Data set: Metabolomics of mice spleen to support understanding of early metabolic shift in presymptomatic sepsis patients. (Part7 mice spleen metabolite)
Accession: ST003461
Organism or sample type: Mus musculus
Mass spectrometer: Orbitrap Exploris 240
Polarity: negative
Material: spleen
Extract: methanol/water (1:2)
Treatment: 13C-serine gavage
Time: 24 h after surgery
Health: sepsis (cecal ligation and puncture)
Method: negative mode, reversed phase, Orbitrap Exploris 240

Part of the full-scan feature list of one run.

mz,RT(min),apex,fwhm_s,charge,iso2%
290.013,5.01,8.4e4,3,-,-
344.051,5.01,7.5e4,3,-,-
345.178,5.01,7.3e4,3,-,-
434.085,5.01,7.1e4,3,-,-
439.195,5.02,4.2e5,3,-,-
324.168,5.02,3.8e5,3,1,-
280.107,5.02,2.9e5,3,-,-
245.097,5.02,2.5e5,3,-,-
358.123,5.02,1.2e5,3,-,-
338.184,5.02,1.0e5,3,-,-
318.167,5.02,7.2e4,2,-,-
358.047,5.03,2.5e5,3,-,-
385.257,5.03,2.1e5,3,-,-
348.018,5.03,1.3e5,2,1,-
359.055,5.03,1.2e5,2,-,-
345.214,5.03,1.2e5,3,-,-
315.204,5.03,7.5e4,3,-,-
404.171,5.04,2.4e5,3,-,-
482.187,5.04,1.5e5,3,-,-
383.134,5.04,1.3e5,3,-,-
205.035,5.04,1.2e5,11,-,-
241.119,5.04,1.1e5,3,-,-
368.194,5.04,9.6e4,3,-,-
357.225,5.04,9.2e4,3,-,-
420.097,5.04,6.6e4,3,-,-
411.996,5.06,3.6e5,4,-,-
413.004,5.06,3.5e5,3,1,21
588.254,5.06,1.7e5,3,-,-
589.073,5.06,1.5e5,3,-,-
270.084,5.06,1.4e5,3,-,-
335.061,5.06,1.3e5,3,-,-
326.057,5.06,1.1e5,3,-,-
135.032,5.06,1.0e5,3,-,-
557.136,5.06,1.0e5,3,-,-
366.998,5.06,7.9e4,3,-,-
431.063,5.06,7.5e4,3,-,-
387.225,5.06,7.2e4,3,-,-
391.938,5.07,2.8e5,3,1,66
401.967,5.07,2.1e5,5,1,28
360.071,5.07,9.5e4,3,-,-
512.929,5.07,8.2e4,3,-,-
851.512,5.08,1.5e5,3,1,-
499.252,5.08,8.7e4,3,-,-
386.155,5.09,2.4e5,3,-,-
400.257,5.09,1.8e5,3,-,-
679.080,5.09,9.7e4,3,-,-
308.138,5.09,9.3e4,3,-,-
288.120,5.09,8.2e4,3,-,-
357.251,5.10,2.2e5,3,-,-
943.979,5.10,1.6e5,3,2,-
415.231,5.10,1.6e5,5,-,-
332.194,5.10,1.3e5,3,-,-
301.152,5.10,8.8e4,3,-,-
345.178,5.10,8.0e4,3,-,-
283.076,5.10,7.2e4,3,-,-
415.145,5.10,7.2e4,2,-,-
366.016,5.10,6.6e4,2,-,-
396.077,5.11,3.8e5,3,-,-
486.221,5.11,2.5e5,3,1,-
311.974,5.11,1.6e5,3,-,-
345.080,5.11,1.6e5,2,-,-
324.168,5.11,1.5e5,3,-,-
313.971,5.11,9.2e4,3,-,-
427.007,5.11,7.9e4,2,-,-
478.129,5.12,4.0e5,3,-,-
332.031,5.12,3.0e5,3,1,-
488.158,5.12,2.5e5,2,-,-
322.003,5.12,2.0e5,3,1,-
389.240,5.12,1.6e5,2,-,-
329.183,5.12,1.3e5,3,-,-
190.018,5.12,1.2e5,3,-,-
484.217,5.12,1.1e5,2,-,-
359.230,5.12,8.8e4,4,-,-
287.034,5.12,7.2e4,3,-,-
432.124,5.12,7.2e4,3,-,-
277.005,5.12,6.8e4,3,-,-
327.987,5.13,4.6e5,3,-,-
658.300,5.13,3.5e5,3,-,-
300.041,5.13,2.9e5,3,-,-
301.050,5.13,2.9e5,3,-,-
291.021,5.13,2.9e5,3,-,-
326.998,5.13,2.8e5,3,-,-
456.168,5.13,2.8e5,3,-,-
554.222,5.13,2.0e5,3,1,-
290.013,5.13,2.0e5,3,-,-
328.995,5.13,1.8e5,3,-,-
317.093,5.13,1.5e5,3,-,-
342.052,5.13,1.2e5,3,-,-
428.215,5.13,1.1e5,3,-,-
344.051,5.13,1.0e5,3,-,-
202.122,5.13,1.0e5,3,-,-
446.980,5.13,9.9e4,3,-,-
293.018,5.13,9.1e4,3,-,-
334.023,5.13,8.9e4,3,-,-
269.112,5.13,8.5e4,3,-,-
88.040,5.13,8.4e4,3,-,-
414.034,5.13,8.2e4,3,-,-
348.995,5.13,7.9e4,3,-,-
369.037,5.13,6.7e4,3,-,-
237.088,5.14,4.7e5,3,1,-
102.949,5.14,3.0e5,5,-,-
385.257,5.14,2.7e5,3,-,-
332.147,5.14,1.9e5,3,1,-
309.113,5.14,1.8e5,3,-,-
730.940,5.14,1.0e5,3,-,-
759.452,5.14,6.9e4,3,2,-
294.110,5.16,5.4e5,3,1,-
162.839,5.16,3.8e5,17,-,-
160.842,5.16,3.8e5,18,-,-
423.037,5.16,2.0e5,3,-,-
413.008,5.16,1.4e5,2,-,-
378.039,5.16,1.3e5,3,-,-
366.215,5.16,1.2e5,3,-,-
375.188,5.16,1.2e5,3,-,-
128.878,5.16,1.2e5,7,-,-
402.980,5.16,1.1e5,3,-,-
185.845,5.16,7.1e4,13,-,-
303.084,5.17,8.9e4,3,-,-
316.151,5.17,7.6e4,3,-,-
419.063,5.18,1.4e5,3,-,-
465.211,5.18,9.8e4,3,-,-
571.219,5.18,8.0e4,2,-,-
212.104,5.19,5.2e5,3,1,-
102.949,5.19,3.4e5,13,-,-
365.071,5.19,3.3e5,3,1,-
397.008,5.19,3.0e5,3,1,24
337.137,5.19,2.6e5,3,-,-
375.943,5.19,2.6e5,3,1,79
287.055,5.19,2.2e5,3,-,-
288.157,5.19,2.2e5,3,-,-
320.146,5.19,2.1e5,3,-,-
319.066,5.19,1.9e5,3,-,-
343.198,5.19,1.6e5,3,-,-
411.920,5.19,1.3e5,3,-,-
413.917,5.19,1.3e5,3,-,-
242.115,5.19,1.1e5,3,-,-
256.955,5.19,1.1e5,20,-,-
367.048,5.19,8.3e4,3,-,-
315.167,5.19,8.2e4,2,-,-
289.052,5.19,6.8e4,3,-,-
385.972,5.20,3.5e5,4,1,30
857.954,5.20,1.1e5,3,2,-
351.028,5.20,6.7e4,3,-,-
229.874,5.21,1.5e5,12,-,-
219.845,5.21,9.8e4,7,-,-
373.173,5.21,9.1e4,3,-,-
553.238,5.22,3.4e5,3,1,-
215.868,5.22,2.1e5,3,-,-
125.873,5.22,1.9e5,3,-,-
227.894,5.22,1.5e5,16,-,-
522.268,5.22,1.1e5,3,-,-
127.870,5.22,1.1e5,7,-,-
313.971,5.23,4.8e5,3,-,-
324.097,5.23,4.0e5,3,-,-
329.220,5.23,3.6e5,3,1,-
286.026,5.23,3.4e5,3,-,-
288.120,5.23,3.3e5,3,-,-
287.034,5.23,3.1e5,3,-,-
351.116,5.23,1.8e5,3,-,-
275.997,5.23,1.8e5,3,-,-
326.094,5.23,1.4e5,3,-,-
330.036,5.23,8.8e4,2,-,-
432.964,5.23,8.4e4,2,-,-
334.980,5.23,7.5e4,3,-,-
389.990,5.23,7.4e4,3,-,-
289.034,5.23,7.3e4,3,-,-
315.968,5.23,6.7e4,3,-,-
320.007,5.23,6.6e4,3,-,-
400.019,5.23,6.5e4,3,-,-
454.206,5.24,5.3e5,2,-,-
474.142,5.24,3.3e5,2,-,-
428.136,5.24,3.2e5,2,1,-
371.071,5.24,3.0e5,3,1,-
277.005,5.24,2.0e5,3,-,-
312.982,5.24,1.6e5,3,-,-
143.119,5.24,1.4e5,3,-,-
742.321,5.24,1.3e5,3,-,-
314.979,5.24,1.1e5,3,-,-
303.078,5.24,1.1e5,3,-,-
373.209,5.24,8.9e4,3,-,-
328.037,5.24,7.1e4,3,-,-
355.235,5.24,6.9e4,3,-,-
188.106,5.24,6.9e4,3,-,-
412.020,5.26,4.0e5,3,-,-
302.066,5.26,3.2e5,3,1,30
343.199,5.26,3.2e5,3,-,-
411.012,5.26,2.7e5,3,-,-
329.085,5.26,2.2e5,3,-,-
334.077,5.26,1.8e5,3,-,-
633.111,5.26,1.6e5,3,-,-
257.078,5.26,1.5e5,3,-,-
293.055,5.26,1.1e5,3,-,-
366.014,5.26,1.0e5,3,-,-
401.990,5.26,8.4e4,3,-,-
457.192,5.26,6.5e4,3,-,-
362.042,5.27,1.6e5,3,-,-
725.846,5.27,1.4e5,3,2,-
400.983,5.27,1.0e5,4,-,-
721.200,5.27,9.9e4,3,-,-
346.162,5.28,3.2e5,3,-,-
